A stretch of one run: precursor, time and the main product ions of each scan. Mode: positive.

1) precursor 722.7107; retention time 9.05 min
[722.711, 999 / 425.361, 119 / 59.063, 85 / 623.650, 76 / 463.378, 58 / 423.348, 46 / 561.487, 45 / 646.648, 37 / 687.620, 35 / 449.356, 29]

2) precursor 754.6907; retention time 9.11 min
[754.683, 999 / 88.113, 208 / 523.471, 62 / 88.076, 35 / 551.503, 32 / 667.677, 21 / 655.667, 14 / 495.439, 11 / 649.663, 11 / 672.637, 10]

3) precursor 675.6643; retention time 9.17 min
[640.625, 999 / 360.351, 374 / 642.665, 165 / 675.663, 97 / 658.637, 74 / 642.284, 58 / 638.585, 32 / 642.086, 32 / 641.686, 28 / 281.284, 25]

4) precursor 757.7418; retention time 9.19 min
[757.740, 999 / 100.113, 833 / 697.578, 72 / 83.087, 68 / 337.239, 23 / 55.058, 22 / 755.322, 19 / 338.246, 17]

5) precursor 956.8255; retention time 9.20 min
[956.813, 999 / 645.485, 169 / 647.505, 101 / 939.710, 50 / 88.113, 27 / 603.534, 23 / 635.458, 21 / 921.770, 14 / 671.508, 12 / 611.482, 12]

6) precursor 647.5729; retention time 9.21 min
[647.574, 999 / 369.351, 155 / 279.230, 72 / 367.336, 29 / 359.293, 27 / 371.294, 20 / 385.306, 13 / 161.130, 9 / 147.117, 8 / 477.443, 8]

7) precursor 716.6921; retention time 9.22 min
[716.691, 999 / 59.063, 297 / 282.281, 6]

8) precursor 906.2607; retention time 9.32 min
[906.256, 999 / 429.087, 137 / 355.071, 85 / 341.016, 56 / 221.084, 37 / 281.050, 35 / 889.696, 22 / 503.106, 16 / 621.494, 16 / 355.049, 15]

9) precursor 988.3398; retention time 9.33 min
[988.333, 999 / 907.527, 235 / 100.110, 84 / 669.485, 81 / 863.549, 77 / 643.479, 66 / 882.767, 52 / 971.623, 49 / 680.606, 41 / 893.506, 39]

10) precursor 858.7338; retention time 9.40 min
[858.725, 999 / 547.472, 286 / 599.503, 122 / 841.694, 87 / 601.517, 71 / 575.504, 69 / 627.533, 68 / 573.487, 47 / 549.485, 38 / 88.114, 36]

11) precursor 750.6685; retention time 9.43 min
[750.660, 999 / 549.486, 276 / 521.457, 75 / 88.113, 75 / 451.375, 71 / 477.392, 59 / 493.424, 46 / 479.408, 39 / 505.420, 36 / 563.503, 36]

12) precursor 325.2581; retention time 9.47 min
[88.113, 999 / 325.262, 558 / 238.154, 162 / 242.151, 132 / 224.112, 121 / 223.111, 120 / 266.184, 118 / 242.185, 100 / 139.012, 81 / 224.169, 72]

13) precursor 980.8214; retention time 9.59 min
[963.725, 999 / 655.490, 128 / 291.231, 72 / 347.258, 20]

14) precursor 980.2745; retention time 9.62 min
[980.273, 999 / 963.727, 325 / 429.088, 94 / 503.107, 68 / 355.069, 59 / 281.049, 54 / 895.685, 32 / 341.015, 29 / 221.082, 22 / 291.231, 21]

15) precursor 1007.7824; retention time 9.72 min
[947.700, 999 / 949.722, 480 / 990.854, 444 / 922.720, 386 / 947.642, 209 / 88.113, 198 / 922.681, 143 / 908.542, 98 / 990.812, 78 / 947.790, 62]

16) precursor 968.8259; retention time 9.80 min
[623.500, 999 / 647.501, 970 / 951.737, 413 / 649.515, 237 / 621.488, 195 / 671.498, 188 / 337.273, 137 / 269.225, 61 / 673.512, 61 / 645.488, 48]

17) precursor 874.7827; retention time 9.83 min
[874.773, 999 / 100.113, 167 / 83.087, 12 / 871.902, 9 / 618.456, 8 / 596.469, 8 / 598.486, 7 / 74.098, 7 / 563.502, 7 / 88.113, 6]

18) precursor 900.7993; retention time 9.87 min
[100.114, 999 / 83.087, 76 / 589.517, 74 / 620.470, 73 / 897.915, 69 / 883.734, 53 / 897.830, 46 / 622.486, 43]

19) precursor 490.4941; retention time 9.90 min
[100.113, 999 / 490.499, 379 / 252.267, 286 / 391.286, 75 / 83.087, 71 / 149.025, 37]

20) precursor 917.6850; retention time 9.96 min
[917.695, 999 / 605.539, 205 / 606.543, 149 / 604.536, 145 / 900.766, 93 / 603.532, 58 / 602.517, 39 / 849.694, 29 / 88.113, 25 / 601.516, 22]

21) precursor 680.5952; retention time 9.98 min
[369.352, 999 / 663.451, 446 / 663.571, 274 / 607.391, 185 / 495.263, 94 / 551.330, 91 / 295.224, 82 / 561.551, 41 / 259.245, 26 / 229.192, 23]

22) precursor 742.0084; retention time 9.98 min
[742.007, 999 / 577.853, 207 / 659.923, 117 / 658.927, 13 / 739.628, 5]

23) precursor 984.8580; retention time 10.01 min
[902.722, 999 / 926.727, 184 / 899.708, 132 / 88.114, 78 / 901.722, 57]

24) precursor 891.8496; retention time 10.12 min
[88.114, 999 / 578.521, 656 / 604.537, 346 / 577.517, 312 / 580.535, 226 / 874.752, 188 / 603.534, 161 / 606.552, 136 / 576.505, 122 / 89.117, 108]

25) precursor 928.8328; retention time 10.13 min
[100.113, 999 / 648.498, 125 / 925.841, 103 / 624.502, 84 / 83.087, 80 / 646.487, 76 / 925.764, 62 / 647.501, 49 / 672.509, 49 / 623.500, 44]

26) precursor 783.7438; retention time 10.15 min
[510.457, 999 / 538.488, 639 / 524.472, 589 / 509.456, 484 / 566.521, 314 / 496.444, 278 / 523.473, 268 / 537.487, 264 / 482.426, 221 / 481.421, 163]

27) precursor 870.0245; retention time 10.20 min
[113.096, 999 / 598.592, 836 / 549.502, 801 / 575.516, 615 / 551.503, 401 / 88.114, 401 / 548.477, 400 / 100.112, 385 / 184.075, 348]

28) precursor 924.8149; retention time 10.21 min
[907.768, 999 / 627.531, 733 / 603.527, 583 / 601.517, 575 / 625.511, 568 / 602.521, 541 / 577.513, 488 / 578.521, 409 / 576.507, 377 / 579.526, 364]

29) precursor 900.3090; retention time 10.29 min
[578.521, 999 / 577.515, 584 / 600.503, 439 / 579.524, 409 / 883.762, 388 / 626.519, 355 / 576.505, 352 / 601.512, 333 / 602.521, 308 / 900.309, 299]

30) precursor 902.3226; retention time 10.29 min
[902.321, 999 / 597.862, 516 / 613.891, 262 / 579.522, 72 / 578.523, 58 / 580.530, 46 / 596.857, 44 / 598.868, 41 / 885.771, 39 / 602.517, 32]

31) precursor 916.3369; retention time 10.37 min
[916.335, 999 / 611.877, 896 / 612.884, 838 / 613.890, 510 / 610.872, 169 / 614.894, 72 / 913.414, 21]

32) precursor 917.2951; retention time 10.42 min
[612.882, 999 / 613.890, 734 / 611.879, 162 / 614.892, 102]

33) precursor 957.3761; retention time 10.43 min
[957.368, 999 / 100.113, 445 / 74.098, 70 / 674.517, 53 / 59.063, 44 / 101.117, 40]

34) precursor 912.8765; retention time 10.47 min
[591.533, 999 / 894.861, 800 / 895.771, 320 / 613.517, 264 / 625.515, 229 / 615.532, 137 / 614.621, 124 / 599.500, 120 / 630.615, 102 / 287.237, 100]

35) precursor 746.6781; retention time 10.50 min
[746.677, 999 / 100.114, 228 / 369.347, 131 / 184.074, 77 / 74.099, 43 / 729.734, 33 / 317.176, 32 / 605.538, 30 / 370.361, 27 / 102.134, 8]

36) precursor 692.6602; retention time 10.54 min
[370.356, 999 / 371.359, 672 / 369.352, 458 / 675.596, 37 / 161.132, 27 / 147.117, 24 / 244.214, 20]

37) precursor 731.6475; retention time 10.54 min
[731.646, 999 / 59.065, 274 / 184.076, 254 / 410.394, 30]

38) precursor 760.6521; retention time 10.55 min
[760.663, 999 / 184.074, 336 / 88.077, 238 / 88.113, 162 / 743.551, 32 / 185.076, 26 / 758.208, 13 / 116.143, 11 / 358.155, 11]

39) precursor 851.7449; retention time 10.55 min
[578.522, 999 / 552.507, 724 / 577.519, 651 / 551.504, 485 / 550.492, 129 / 606.554, 96 / 549.488, 76 / 834.762, 42 / 605.551, 40 / 580.536, 37]

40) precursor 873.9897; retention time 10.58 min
[856.838, 999 / 577.517, 877 / 576.502, 676 / 551.506, 574 / 600.507, 541 / 578.519, 383 / 856.731, 363 / 576.606, 348 / 574.593, 212 / 856.889, 173]

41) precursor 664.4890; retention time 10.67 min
[369.348, 999 / 629.537, 193 / 552.323, 121 / 647.441, 116 / 377.248, 92 / 243.205, 56 / 563.392, 54 / 496.253, 51 / 175.151, 48 / 367.332, 44]

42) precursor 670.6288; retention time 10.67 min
[371.357, 999 / 372.362, 754 / 670.629, 728 / 370.354, 487 / 373.364, 203 / 369.345, 48 / 369.359, 45 / 653.600, 39 / 216.186, 34 / 260.247, 32]

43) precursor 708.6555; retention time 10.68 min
[708.657, 999 / 369.351, 424 / 59.063, 123 / 60.084, 69 / 88.113, 39 / 673.552, 22 / 593.496, 17 / 175.094, 14 / 593.545, 13 / 579.333, 13]

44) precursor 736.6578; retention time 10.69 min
[736.659, 999 / 88.077, 210 / 88.113, 208 / 701.574, 29 / 431.279, 12 / 701.543, 9 / 179.000, 9 / 116.142, 7 / 611.280, 5]

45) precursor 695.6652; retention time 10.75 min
[370.355, 999 / 371.359, 998 / 580.536, 745 / 372.360, 444 / 369.352, 263 / 327.227, 45 / 162.137, 29 / 678.623, 25 / 579.533, 24 / 148.120, 23]

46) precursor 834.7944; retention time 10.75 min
[834.790, 999 / 561.519, 875 / 537.521, 739 / 535.510, 236 / 575.502, 188 / 563.530, 147 / 577.514, 129 / 774.564, 108 / 589.554, 102 / 817.750, 84]

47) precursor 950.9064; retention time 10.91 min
[950.900, 999 / 102.129, 120 / 100.113, 22 / 88.113, 9 / 101.116, 6 / 605.548, 5]

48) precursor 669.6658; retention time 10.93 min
[370.355, 999 / 369.352, 709 / 161.132, 26 / 147.117, 22]

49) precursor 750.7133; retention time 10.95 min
[750.708, 999 / 100.113, 324 / 88.114, 91 / 370.355, 33 / 369.352, 23 / 83.089, 13 / 321.212, 13 / 715.587, 9 / 382.232, 7]

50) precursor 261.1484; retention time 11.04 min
[98.974, 999 / 201.067, 726 / 159.037, 645 / 140.005, 553 / 201.042, 487 / 160.009, 450 / 99.980, 413 / 219.121, 395 / 141.004, 264 / 220.100, 264]

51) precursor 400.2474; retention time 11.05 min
[88.114, 999 / 400.248, 545 / 383.366, 190 / 271.151, 82 / 88.078, 66 / 383.283, 62 / 311.294, 42 / 74.102, 36 / 102.128, 34 / 383.348, 27]

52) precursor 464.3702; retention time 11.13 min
[464.375, 999 / 74.098, 795 / 88.114, 137 / 149.021, 31 / 429.095, 29 / 381.220, 29 / 431.083, 26 / 343.017, 25 / 417.312, 23 / 102.127, 20]

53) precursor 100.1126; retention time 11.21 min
[55.058, 999 / 83.088, 741 / 100.115, 659 / 53.042, 43]

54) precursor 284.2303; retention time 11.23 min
[88.113, 999 / 199.181, 178 / 242.150, 120 / 201.161, 90 / 266.183, 86 / 267.140, 74 / 225.125, 70 / 267.159, 66 / 197.136, 66 / 183.118, 64]

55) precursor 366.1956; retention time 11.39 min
[279.093, 999 / 88.113, 605 / 366.199, 328 / 201.047, 116 / 223.106, 38 / 282.181, 22]

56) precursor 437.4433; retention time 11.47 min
[88.114, 999 / 437.440, 575 / 149.022, 296 / 392.284, 266 / 377.252, 222 / 350.340, 217 / 150.026, 191 / 377.192, 74 / 102.132, 66 / 396.288, 48]

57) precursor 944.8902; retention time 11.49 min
[944.885, 999 / 647.630, 339 / 645.615, 267 / 927.868, 123 / 671.629, 107 / 601.517, 73 / 673.646, 64 / 649.647, 33 / 603.533, 19 / 369.343, 19]

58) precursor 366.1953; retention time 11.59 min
[279.093, 999 / 88.113, 679 / 366.200, 358 / 201.047, 111 / 223.107, 32 / 331.253, 31 / 306.163, 21 / 265.130, 20]

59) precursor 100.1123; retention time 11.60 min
[55.058, 999 / 83.088, 722 / 100.114, 687 / 53.042, 39]

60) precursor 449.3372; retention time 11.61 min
[449.336, 999 / 59.064, 499 / 350.342, 92 / 414.295, 30 / 362.213, 18 / 389.020, 17 / 102.131, 13]

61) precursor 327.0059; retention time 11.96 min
[327.008, 999 / 98.985, 941 / 174.992, 635 / 251.001, 548 / 215.027, 215 / 88.113, 210 / 251.047, 184 / 266.990, 166 / 152.062, 163 / 153.071, 152]

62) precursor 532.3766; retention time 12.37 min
[515.411, 999 / 329.215, 305 / 532.380, 267 / 143.016, 232 / 115.022, 32 / 161.027, 26 / 55.021, 23 / 89.007, 21]

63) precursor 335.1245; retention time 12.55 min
[335.126, 999 / 149.023, 175 / 88.113, 88 / 252.134, 21 / 205.918, 19 / 252.173, 16 / 274.941, 15 / 274.966, 15 / 192.109, 13 / 252.209, 12]

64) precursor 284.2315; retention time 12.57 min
[88.114, 999 / 284.232, 538 / 199.180, 134 / 201.161, 89 / 239.147, 66 / 183.151, 55 / 197.129, 54 / 267.144, 47 / 267.189, 47 / 266.188, 43]

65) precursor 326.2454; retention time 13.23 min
[88.113, 999 / 326.248, 970 / 309.227, 131 / 239.148, 118 / 89.117, 59 / 102.128, 55 / 265.959, 52 / 284.162, 37 / 197.095, 36 / 265.992, 35]

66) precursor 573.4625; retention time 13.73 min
[573.462, 999 / 59.063, 192 / 252.984, 28 / 453.188, 25 / 415.269, 24 / 513.195, 17 / 513.230, 17 / 522.293, 13 / 412.345, 13 / 538.348, 12]

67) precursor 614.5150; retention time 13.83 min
[614.513, 999 / 100.113, 179 / 579.373, 82 / 563.340, 77 / 281.014, 58 / 579.533, 34 / 597.383, 33 / 295.031, 27 / 267.000, 19 / 597.465, 18]

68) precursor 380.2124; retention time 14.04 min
[102.129, 999 / 380.217, 752 / 279.093, 653 / 88.113, 221 / 297.157, 106 / 363.312, 72 / 259.939, 65 / 201.048, 51 / 293.197, 46 / 297.198, 43]

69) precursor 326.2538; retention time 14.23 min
[88.114, 999 / 309.227, 169 / 239.149, 110 / 265.956, 60 / 89.117, 59 / 102.128, 46 / 265.986, 37 / 100.113, 32 / 88.077, 32 / 266.979, 29]

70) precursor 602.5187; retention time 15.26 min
[602.510, 999 / 88.113, 303 / 88.077, 49 / 537.256, 12 / 542.245, 9 / 212.119, 8 / 413.268, 7 / 462.858, 7 / 525.217, 7]

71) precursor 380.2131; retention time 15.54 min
[102.129, 999 / 380.216, 830 / 279.093, 638 / 88.114, 182 / 259.939, 119 / 201.047, 67 / 293.198, 61 / 363.314, 61 / 251.045, 50 / 301.868, 47]

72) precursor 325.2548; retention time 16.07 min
[88.114, 999 / 325.259, 661 / 238.155, 177 / 242.186, 130 / 223.109, 100 / 264.986, 85 / 283.172, 67 / 196.144, 62 / 84.082, 58 / 127.086, 46]

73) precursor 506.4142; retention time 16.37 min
[116.144, 999 / 506.419, 528 / 88.113, 220 / 102.129, 33 / 116.107, 21]

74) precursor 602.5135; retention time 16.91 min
[602.505, 999 / 88.113, 402 / 88.077, 86 / 525.219, 19 / 212.117, 15 / 542.296, 10 / 100.111, 9]

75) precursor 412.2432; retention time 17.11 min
[412.247, 999 / 100.113, 691 / 88.113, 126 / 83.087, 61 / 102.128, 35 / 325.283, 26 / 325.189, 26 / 325.225, 21 / 395.256, 20 / 395.386, 17]

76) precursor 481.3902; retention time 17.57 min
[481.397, 999 / 88.113, 498 / 413.264, 256 / 89.117, 226 / 394.243, 38 / 256.999, 37 / 420.970, 34 / 90.122, 30 / 421.230, 25 / 398.230, 18]

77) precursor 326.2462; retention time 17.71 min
[88.113, 999 / 326.245, 868 / 309.228, 158 / 239.148, 98 / 265.957, 97 / 265.988, 70 / 89.117, 62 / 107.967, 45 / 84.082, 37 / 181.016, 36]

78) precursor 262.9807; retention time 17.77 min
[262.982, 999 / 143.055, 437 / 104.993, 414 / 203.113, 288 / 101.009, 214 / 82.999, 166 / 203.076, 147 / 143.019, 127 / 101.950, 79 / 162.008, 60]

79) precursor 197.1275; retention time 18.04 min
[197.127, 999 / 155.083, 506 / 113.035, 441 / 136.921, 83 / 113.051, 74 / 155.973, 72 / 155.103, 58 / 137.076, 55 / 155.118, 53 / 137.108, 46]

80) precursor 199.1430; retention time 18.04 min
[199.143, 999 / 98.977, 405 / 157.974, 299 / 157.098, 262 / 158.012, 258 / 116.947, 98 / 140.004, 80 / 157.067, 68 / 129.104, 66 / 115.049, 64]

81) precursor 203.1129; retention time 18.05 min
[82.999, 999 / 143.055, 739 / 101.009, 699 / 203.110, 510 / 143.020, 235 / 173.105, 107 / 186.112, 48 / 101.952, 37 / 162.028, 37 / 162.041, 37]

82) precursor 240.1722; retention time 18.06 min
[127.087, 999 / 85.040, 345 / 240.169, 300 / 198.124, 116 / 180.976, 110 / 84.083, 92 / 198.087, 87 / 223.145, 79 / 195.122, 75 / 198.159, 59]

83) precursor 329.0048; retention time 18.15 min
[98.984, 999 / 329.006, 947 / 174.992, 505 / 252.997, 494 / 176.991, 327 / 250.998, 175 / 88.116, 85 / 100.114, 74 / 80.974, 74 / 268.955, 65]

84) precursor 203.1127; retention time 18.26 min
[82.999, 999 / 101.009, 958 / 143.055, 850 / 203.115, 353 / 143.019, 238 / 125.022, 61 / 111.001, 56 / 143.035, 56 / 101.950, 53 / 186.108, 47]

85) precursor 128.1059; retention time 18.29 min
[128.108, 999 / 55.056, 155 / 83.089, 98 / 110.063, 96 / 111.093, 51 / 55.062, 50 / 53.044, 47 / 59.064, 25]

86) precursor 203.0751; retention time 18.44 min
[82.999, 999 / 143.055, 876 / 101.009, 663 / 143.022, 146 / 203.072, 75 / 125.026, 71 / 101.953, 60 / 102.965, 51 / 161.965, 49 / 102.095, 45]

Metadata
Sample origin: Homo sapiens
Study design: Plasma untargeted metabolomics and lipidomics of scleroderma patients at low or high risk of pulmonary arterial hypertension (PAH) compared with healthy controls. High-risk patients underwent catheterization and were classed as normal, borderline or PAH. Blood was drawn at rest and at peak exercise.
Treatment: rest
Material: plasma
Method: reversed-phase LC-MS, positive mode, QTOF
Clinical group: healthy control
Dataset: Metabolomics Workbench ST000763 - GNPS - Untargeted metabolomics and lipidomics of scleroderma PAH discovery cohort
